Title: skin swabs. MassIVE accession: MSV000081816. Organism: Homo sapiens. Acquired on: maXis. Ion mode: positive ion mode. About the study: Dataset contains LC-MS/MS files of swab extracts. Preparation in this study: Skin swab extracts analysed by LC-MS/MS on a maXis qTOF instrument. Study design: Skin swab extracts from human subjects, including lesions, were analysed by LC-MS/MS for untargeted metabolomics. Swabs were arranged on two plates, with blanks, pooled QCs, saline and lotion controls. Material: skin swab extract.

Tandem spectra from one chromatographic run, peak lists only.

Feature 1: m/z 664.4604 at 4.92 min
89.062 9
133.093 12
146.094 10
147.103 15
175.094 12
175.111 9
177.117 9
178.118 11
193.052 18
206.060 14
213.065 9
215.027 9
243.116 12
287.147 37
312.161 12
313.210 10
325.129 10
332.160 9
382.180 9
382.294 9
398.201 9
399.299 11
400.298 10
401.140 11
443.324 12
444.322 13
495.300 9
496.269 60
497.278 11
497.752 9
503.077 9
620.432 11
622.008 9
623.032 10
661.418 9
664.464 100

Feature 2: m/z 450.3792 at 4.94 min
133.087 2
149.095 2
155.026 3
177.100 2
183.112 2
194.986 2
212.236 30
213.243 10
232.130 2
241.162 2
254.214 2
256.085 1
256.258 5
275.162 2
287.193 2
299.197 4
300.303 2
323.156 2
327.225 2
350.985 2
365.037 2
376.150 1
387.295 1
389.101 1
389.354 2
391.280 1
405.254 2
408.339 1
431.309 1
447.762 2
450.380 100

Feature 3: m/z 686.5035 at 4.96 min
84.079 7
101.065 7
117.090 5
133.084 8
161.113 5
171.112 6
187.143 6
188.099 5
191.129 8
193.047 13
206.058 6
210.109 6
226.251 4
236.141 4
245.101 5
257.089 5
264.138 6
265.182 5
314.213 4
325.121 5
357.219 8
363.068 7
370.242 5
371.220 4
374.040 4
374.323 5
386.196 5
401.787 5
406.238 5
462.386 5
503.312 7
551.959 5
603.319 5
613.290 5
684.491 5
686.503 100

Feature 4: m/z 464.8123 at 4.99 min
89.057 32
122.094 30
127.107 38
129.054 21
130.085 33
175.145 22
184.047 45
196.882 18
207.054 23
219.155 25
228.122 21
268.226 36
272.256 20
298.950 17
311.144 29
330.045 24
330.742 27
331.180 30
332.115 37
332.287 44
347.117 17
357.192 15
367.262 34
393.196 7
403.304 34
404.289 31
422.161 19
429.120 40
432.451 13
463.225 36
464.816 100

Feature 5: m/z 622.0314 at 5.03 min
117.089 4
143.141 4
161.129 3
191.074 4
193.068 4
225.132 3
228.122 8
229.082 3
240.149 4
246.924 4
254.205 3
268.924 4
269.937 7
285.958 4
286.943 4
287.942 4
289.949 4
292.918 4
297.195 3
299.175 4
306.945 4
337.672 4
359.230 3
385.090 3
393.971 4
397.234 3
398.222 3
400.160 4
456.008 3
459.291 4
500.171 4
539.963 3
560.177 4
567.300 3
603.385 4
622.034 100

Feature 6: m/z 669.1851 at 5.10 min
120.080 4
129.086 4
133.092 6
177.106 6
193.047 8
269.180 5
312.822 7
332.220 5
335.220 4
355.191 8
359.226 4
397.262 6
435.188 5
482.116 5
497.137 12
498.156 11
505.251 5
525.351 4
540.153 5
551.373 5
557.165 27
558.022 5
558.173 6
559.167 11
610.348 5
614.175 6
615.593 6
616.173 100
617.176 40
618.186 12
622.024 12
627.957 5
656.201 4
657.144 4
658.200 6
666.457 6

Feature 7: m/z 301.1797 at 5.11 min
109.100 26
117.070 15
155.086 16
162.990 19
171.117 20
172.119 24
173.124 20
183.114 5
191.108 22
193.124 22
201.155 14
213.124 28
215.096 16
233.104 20
237.039 17
254.196 23
255.171 15
255.203 22
257.183 14
268.090 23
276.085 15
281.269 18
283.221 18
285.214 4
286.089 22
299.160 29
301.175 100

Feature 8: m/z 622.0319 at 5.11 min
101.069 5
103.048 5
107.070 8
131.000 6
177.105 5
188.012 5
229.963 6
248.921 5
269.993 6
295.189 4
327.191 4
390.066 6
403.099 4
430.184 4
455.983 4
459.278 5
463.264 7
484.125 4
497.273 5
499.154 6
499.846 6
500.151 11
533.353 4
537.145 6
540.001 8
541.014 6
545.153 5
559.168 5
578.658 5
602.312 4
607.344 5
618.186 8
619.176 28
619.237 5
619.389 4
622.025 100

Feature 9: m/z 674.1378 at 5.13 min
101.060 8
120.081 10
131.076 7
133.090 9
173.092 8
177.107 9
254.144 7
268.146 8
277.100 7
322.077 8
353.028 8
400.167 6
496.150 7
497.148 11
498.152 19
499.142 21
504.595 9
521.136 13
556.160 9
557.160 69
558.157 12
594.170 15
601.169 10
614.174 10
616.170 100
617.179 49
617.273 7
618.194 9
619.177 7
635.376 11
656.170 21
657.208 10
657.842 7
658.186 10
671.101 8
674.137 42

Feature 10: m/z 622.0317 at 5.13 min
89.064 5
129.088 4
173.118 3
177.110 5
191.962 5
193.057 5
212.134 3
227.122 4
227.923 6
245.984 4
254.923 4
255.139 5
294.948 5
296.932 3
323.218 4
351.957 5
391.980 4
393.974 5
413.976 5
434.235 4
457.986 4
471.133 5
477.977 3
499.148 3
500.155 5
501.161 9
539.580 5
542.208 4
558.917 3
559.169 5
560.183 8
591.379 5
614.856 4
618.320 4
619.196 12
622.029 100

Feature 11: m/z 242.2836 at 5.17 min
232.101 10
242.283 100

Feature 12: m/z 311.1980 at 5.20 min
85.101 38
98.985 100
111.072 30
131.084 24
143.009 56
156.080 27
204.836 24
209.098 16
215.040 5
247.869 23
249.189 20
267.139 18
285.014 32
303.162 18

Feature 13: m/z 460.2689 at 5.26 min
103.054 19
103.072 15
119.084 100
120.092 27
125.095 19
133.088 12
135.079 29
137.090 20
147.065 21
171.101 22
177.161 23
191.183 24
232.178 21
281.146 14
308.984 17
317.208 23
323.160 20
341.144 14
353.126 20
360.204 18
360.314 12
373.169 17
374.180 13
402.226 11
415.214 98
416.207 10
417.250 18
419.856 22
423.270 13
423.339 12
425.064 19
425.238 15
439.336 16
457.335 11
458.292 18
460.275 26

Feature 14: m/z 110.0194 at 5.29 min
89.508 71
96.010 44
98.512 100
110.018 28

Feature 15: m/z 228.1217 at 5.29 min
125.089 11
135.117 16
164.177 5
186.954 9
207.046 14
209.150 10
228.123 100

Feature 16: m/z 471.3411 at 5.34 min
177.114 4
226.103 12
227.120 4
228.092 4
228.122 100
229.127 13
235.162 5
266.210 6
272.216 6
379.224 5
388.816 5
425.264 5
432.654 4
454.298 5

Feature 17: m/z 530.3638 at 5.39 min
129.090 11
133.091 16
177.111 18
195.090 15
209.009 9
223.153 6
237.075 13
244.227 10
249.158 7
299.254 8
302.127 5
303.231 12
312.135 7
323.151 10
327.218 11
336.220 9
350.940 10
357.184 10
359.295 11
377.188 9
380.069 8
381.207 10
388.766 11
389.100 6
389.250 13
450.384 10
451.424 7
459.233 13
471.271 13
488.092 6
494.216 11
527.312 6
528.191 6
528.323 6
528.359 7
530.365 100

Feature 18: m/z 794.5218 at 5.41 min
101.061 9
115.111 10
117.094 6
149.024 7
188.133 7
191.106 9
193.047 7
212.102 6
231.137 10
311.131 10
311.228 8
312.131 10
349.193 7
351.140 7
374.328 7
408.223 12
428.356 8
448.247 7
480.310 10
503.347 8
514.247 9
518.216 10
525.279 6
529.280 6
531.307 7
569.200 6
624.479 11
644.440 11
666.330 8
748.123 7
775.479 6
791.500 8
792.460 12
792.591 6
792.968 7
794.518 100

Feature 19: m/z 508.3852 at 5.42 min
226.217 100
227.218 14
464.351 5
508.385 35

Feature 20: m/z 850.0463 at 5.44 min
127.109 7
167.954 5
174.992 6
238.026 5
256.970 7
263.147 5
265.167 5
311.125 9
374.108 5
412.931 4
431.965 4
451.961 7
456.969 8
461.675 7
499.514 5
543.969 7
552.261 5
557.172 5
563.960 6
576.010 5
577.228 6
578.162 4
583.958 6
594.037 4
633.805 4
661.028 4
675.975 12
692.492 5
807.997 100
809.014 14
810.175 9
847.573 5
848.436 6
850.049 43

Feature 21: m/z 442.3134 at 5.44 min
113.960 38
121.065 75
125.097 38
193.932 53
211.934 45
229.934 26
241.121 100
241.158 59
255.167 10
259.146 55
262.135 19
277.144 44
279.100 17
322.138 16
323.162 31
354.265 28
361.109 44
362.104 75
363.108 49
375.118 29
379.193 38
380.116 99
381.122 83
384.326 40
396.147 56
398.136 35
399.140 34
401.143 12
402.137 68
403.150 78
405.302 34
407.295 32
422.147 31
440.217 64
440.325 41

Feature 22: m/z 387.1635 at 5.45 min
120.963 11
154.931 11
205.023 9
213.979 11
238.220 8
263.139 10
323.114 46
326.201 9
328.197 12
341.131 100
342.133 32
343.246 18
352.300 4
353.171 15
359.146 17
364.141 32
370.203 4

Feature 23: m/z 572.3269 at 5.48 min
85.063 9
120.955 22
133.084 11
138.036 11
143.104 7
151.094 11
196.140 7
233.012 11
235.093 4
236.001 9
254.228 9
259.162 15
268.165 11
277.200 10
285.185 22
286.180 9
289.142 100
290.145 9
306.174 10
313.203 9
317.216 9
320.328 6
329.176 5
330.162 30
331.184 20
336.235 6
411.355 7
412.273 9
480.319 7
507.281 9
555.360 7
567.302 10
570.338 7

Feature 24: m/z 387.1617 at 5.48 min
136.924 20
147.117 17
154.946 16
171.095 14
190.953 16
203.082 19
213.963 9
217.020 8
225.162 23
238.217 11
281.177 15
282.284 13
306.104 12
323.132 24
324.122 16
326.868 16
327.255 14
328.158 9
341.129 100
342.128 23
359.138 17
364.146 61
365.155 12
371.257 16

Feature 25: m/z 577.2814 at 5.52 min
85.064 11
103.039 11
142.936 19
157.063 11
157.086 12
177.095 11
189.109 9
191.126 7
241.120 11
245.085 8
271.202 8
287.198 16
289.152 9
291.136 8
292.151 8
303.232 7
309.730 10
311.129 100
312.124 8
314.120 8
317.111 11
329.153 8
343.073 8
352.148 20
356.249 8
361.062 8
369.152 9
391.184 9
395.261 11
402.234 10
429.265 8
539.345 8
551.121 11
559.323 7
560.064 9
574.463 7

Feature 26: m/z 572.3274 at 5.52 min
89.055 19
103.075 11
113.053 13
117.087 10
120.958 21
133.084 16
143.101 14
160.124 12
166.133 15
175.099 11
189.148 20
193.046 13
205.167 14
229.940 11
254.246 48
255.246 8
265.839 12
289.143 100
290.144 20
306.176 6
312.161 10
319.240 11
324.184 12
325.222 14
330.171 49
331.177 15
347.144 9
355.194 20
360.220 12
380.109 13
414.259 9
425.760 12
461.326 6
465.272 8
509.035 10
569.806 9

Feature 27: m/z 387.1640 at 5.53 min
83.047 26
133.082 22
133.096 16
154.932 17
167.069 20
172.945 14
173.135 18
179.104 18
192.880 14
251.123 16
281.148 17
305.113 13
323.121 44
341.129 100
342.135 36
342.209 13
354.169 23
358.250 11
359.137 18
359.196 8
364.148 30
365.979 4
366.133 19
382.159 23
385.253 15
385.282 10

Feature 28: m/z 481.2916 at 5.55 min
89.059 60
125.095 74
133.071 65
154.932 57
180.113 90
191.129 57
191.240 29
198.108 55
254.250 43
260.838 59
268.172 44
271.013 92
282.104 56
306.276 100
307.286 43
351.135 77
363.254 40
369.284 60
375.251 43
377.264 67
391.301 57
403.129 33
409.315 42
420.181 73
429.330 64
440.065 33
462.297 44
463.293 71
467.347 62
479.282 51
479.384 43

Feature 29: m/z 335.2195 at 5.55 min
107.107 30
141.050 20
155.083 25
167.108 23
181.079 15
197.137 22
198.136 28
199.165 13
219.172 19
253.189 15
255.202 23
261.226 17
273.227 33
281.051 13
289.136 15
289.217 91
290.236 39
291.259 17
294.112 14
299.204 32
301.212 15
315.195 41
317.212 77
318.214 25
328.952 6
331.217 14
333.209 42
335.216 100

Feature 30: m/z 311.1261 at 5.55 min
85.099 41
141.085 23
142.939 42
211.150 36
218.139 49
227.079 46
267.173 29
276.233 10
277.217 17
282.129 27
291.890 31
295.165 16
299.166 31
299.206 26
311.124 100

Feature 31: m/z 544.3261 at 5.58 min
87.078 13
99.046 7
132.107 8
133.086 12
147.102 9
163.109 8
175.102 10
177.113 9
181.129 12
184.074 17
198.189 7
207.056 8
208.120 9
223.148 8
226.090 11
228.118 100
229.112 7
311.130 7
321.180 10
336.223 7
339.195 7
343.182 8
343.206 9
353.703 9
355.208 10
357.212 10
370.254 11
384.071 8
419.218 9
430.246 9
438.751 10
493.093 11
516.510 7
525.283 8
541.844 7
542.299 12

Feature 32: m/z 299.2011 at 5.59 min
91.055 9
107.086 9
109.100 28
111.117 7
119.088 11
131.084 31
151.156 9
155.100 7
157.102 10
159.114 12
171.116 24
183.124 9
191.107 13
197.131 9
198.136 11
203.110 9
205.123 8
211.118 11
211.149 10
212.150 4
214.152 9
217.148 8
223.149 9
225.227 9
239.236 9
253.193 100
254.203 8
255.214 16
261.222 6
265.192 10
266.216 10
281.192 7
297.148 9
297.184 10

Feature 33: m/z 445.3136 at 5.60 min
197.076 7
202.165 7
217.195 4
221.198 8
233.172 6
241.129 11
243.120 6
255.213 4
259.131 9
259.162 5
281.114 4
297.262 6
301.967 4
321.126 5
323.075 5
339.187 4
342.017 6
356.282 7
358.115 6
360.220 4
362.110 6
363.063 7
369.280 6
377.122 5
382.107 6
382.143 7
383.080 7
398.135 8
407.295 5
413.209 9
425.377 4
427.252 5
443.280 6
443.306 9
443.332 7
445.313 100

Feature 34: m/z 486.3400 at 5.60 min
109.076 3
111.086 5
173.028 3
177.111 3
199.151 3
213.166 3
215.203 2
251.998 2
276.714 4
287.161 3
291.209 3
295.207 5
322.240 2
327.219 4
328.745 3
344.752 4
349.179 6
378.167 3
405.202 2
412.207 2
421.322 3
433.186 3
441.212 1
441.337 3
467.364 5
468.360 4
470.365 2
471.340 3
471.524 3
483.145 3
484.329 2
484.380 8
486.341 100

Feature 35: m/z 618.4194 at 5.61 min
101.056 1
103.075 1
133.085 1
205.150 1
209.092 1
230.927 1
254.246 1
265.171 1
299.164 1
307.173 1
308.043 1
311.940 1
319.215 1
331.948 1
350.185 1
360.223 1
361.229 1
387.109 1
387.237 1
397.189 1
413.988 1
476.735 1
486.150 1
498.146 2
499.152 3
500.147 1
535.770 1
555.357 1
557.161 5
558.167 3
616.176 13
616.262 1
616.350 1
616.400 1
616.460 1
618.419 100

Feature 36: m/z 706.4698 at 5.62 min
103.037 1
115.073 1
120.079 1
172.128 1
175.092 1
196.137 1
228.116 2
233.080 1
247.095 1
250.202 1
274.194 1
290.196 1
305.157 2
317.155 1
357.206 2
359.119 1
374.235 1
405.759 1
440.874 1
455.181 1
476.318 1
495.760 1
517.589 1
518.899 1
525.928 1
536.396 1
564.366 1
568.306 1
576.066 1
580.007 1
580.996 1
617.207 1
636.215 1
663.323 1
704.523 1
706.471 100

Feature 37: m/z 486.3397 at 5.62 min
129.102 6
195.122 5
203.166 3
205.105 4
210.115 6
223.140 5
228.119 8
239.140 7
245.043 5
306.760 4
307.124 5
309.263 4
318.198 6
337.247 5
366.743 7
374.181 4
386.095 8
389.343 7
393.191 7
403.096 8
408.322 4
409.247 3
417.213 5
432.291 4
437.232 8
439.203 4
451.312 4
460.740 6
460.783 5
467.339 5
469.329 3
471.350 5
484.310 10
484.376 4
484.419 3
486.340 100

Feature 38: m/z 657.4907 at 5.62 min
221.139 10
273.053 11
273.125 11
305.178 11
324.111 10
334.235 10
338.011 13
339.196 11
352.254 11
358.296 18
390.791 10
402.324 43
446.341 10
453.280 14
465.242 13
479.245 12
490.372 18
498.151 27
499.164 12
516.275 11
534.401 19
535.418 10
543.146 10
554.160 11
557.179 18
558.162 10
568.972 10
580.334 12
614.177 10
615.379 12
616.174 66
617.180 26
618.181 13
627.576 10
640.465 100
641.482 22

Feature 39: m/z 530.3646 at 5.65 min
104.081 5
133.087 6
161.115 8
165.098 8
169.044 5
171.064 6
217.100 6
221.145 5
228.122 23
229.127 4
235.149 7
248.174 6
253.123 4
263.144 4
265.166 5
269.195 5
275.155 5
286.198 6
327.169 4
327.204 8
335.196 4
341.192 9
359.220 5
391.252 6
437.280 3
459.012 7
469.233 10
491.293 4
497.313 5
515.322 4
519.868 7
520.367 6
527.337 7
528.406 8
528.527 5
530.362 100

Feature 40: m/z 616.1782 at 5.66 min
89.056 6
143.086 7
161.115 6
187.104 8
255.253 7
301.194 8
305.156 15
312.249 7
312.995 7
314.229 6
315.271 10
319.145 9
320.256 7
325.129 6
329.202 7
341.208 6
353.218 7
371.226 7
403.238 7
484.127 7
496.187 6
498.148 44
499.148 12
509.280 9
557.169 41
558.171 7
558.291 6
559.280 10
560.205 7
596.013 7
596.430 14
597.434 7
598.726 6
600.393 7
614.185 6
616.174 100
